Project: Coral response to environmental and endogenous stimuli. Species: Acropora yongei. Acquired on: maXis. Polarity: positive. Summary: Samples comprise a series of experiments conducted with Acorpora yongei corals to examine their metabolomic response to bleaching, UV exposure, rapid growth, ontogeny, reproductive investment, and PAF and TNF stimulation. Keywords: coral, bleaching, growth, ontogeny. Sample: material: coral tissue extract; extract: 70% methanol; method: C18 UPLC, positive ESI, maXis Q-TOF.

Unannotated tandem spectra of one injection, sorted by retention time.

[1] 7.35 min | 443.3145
{135.116, 46} {143.084, 56} {158.964, 48} {184.071, 100} {207.994, 50} {219.130, 45} {242.119, 46} {249.162, 44} {250.988, 48} {254.155, 46} {262.134, 46} {324.692, 44} {329.201, 46} {351.216, 44}

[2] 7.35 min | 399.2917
{95.085, 82} {105.068, 74} {106.053, 88} {119.084, 74} {123.983, 82} {139.007, 75} {145.065, 85} {173.143, 100} {186.921, 73} {197.989, 73} {217.114, 99} {311.306, 81} {334.338, 92} {367.853, 81}

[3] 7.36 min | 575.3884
{149.022, 50} {151.134, 46} {187.063, 43} {196.100, 60} {203.104, 42} {294.150, 43} {332.212, 43} {332.706, 41} {375.306, 43} {454.844, 43} {465.744, 46} {515.293, 43} {515.361, 42} {573.372, 100}

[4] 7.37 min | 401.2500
{95.083, 9} {117.069, 11} {119.087, 9} {129.015, 24} {137.097, 10} {138.061, 10} {159.117, 9} {201.163, 12} {215.174, 10} {229.152, 10} {252.137, 9} {262.918, 12} {303.162, 12} {399.311, 100}

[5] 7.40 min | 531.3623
{104.105, 23} {104.120, 23} {121.102, 23} {138.094, 25} {260.198, 22} {324.890, 29} {362.176, 25} {395.489, 22} {435.215, 25} {465.285, 26} {469.144, 22} {473.303, 100} {474.297, 29} {529.339, 56}

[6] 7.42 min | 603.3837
{161.132, 47} {184.070, 50} {195.110, 53} {216.138, 46} {243.947, 43} {298.896, 100} {335.179, 46} {394.998, 50} {472.222, 44} {475.038, 55} {498.216, 49} {499.719, 50} {506.388, 55} {584.324, 56}

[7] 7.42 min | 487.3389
{135.114, 85} {137.092, 75} {159.122, 82} {185.072, 99} {191.064, 83} {294.885, 76} {320.170, 100} {335.081, 80} {336.887, 73} {345.126, 73} {355.192, 75} {361.211, 80} {389.162, 83} {485.357, 87}

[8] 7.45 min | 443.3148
{97.080, 74} {107.090, 100} {135.112, 67} {151.112, 63} {161.091, 64} {163.111, 63} {178.125, 66} {184.078, 66} {211.172, 67} {241.120, 67} {339.290, 68} {343.272, 64} {378.211, 67} {379.222, 68}

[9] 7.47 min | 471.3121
{143.087, 78} {147.114, 77} {159.107, 72} {167.113, 72} {207.074, 69} {324.904, 72} {342.174, 100} {385.212, 75} {393.180, 63} {409.152, 58} {412.779, 73} {421.219, 61} {440.218, 55} {468.361, 70}

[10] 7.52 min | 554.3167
{121.100, 50} {143.087, 51} {157.103, 71} {169.099, 48} {173.100, 46} {181.101, 64} {183.116, 50} {184.071, 100} {187.078, 41} {207.118, 43} {209.132, 49} {211.146, 87} {221.131, 41} {225.091, 51}

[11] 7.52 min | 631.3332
{121.100, 56} {143.085, 40} {145.102, 48} {149.097, 100} {157.101, 54} {173.056, 37} {211.149, 81} {215.144, 40} {223.143, 47} {237.170, 60} {275.179, 59} {279.177, 41} {319.206, 62} {553.331, 57}

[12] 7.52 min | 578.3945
{104.107, 39} {146.982, 15} {156.069, 13} {184.073, 100} {185.076, 13} {186.075, 14} {208.997, 12} {212.079, 13} {221.111, 14} {258.116, 15} {364.384, 12} {461.361, 12} {479.555, 13} {482.283, 15}
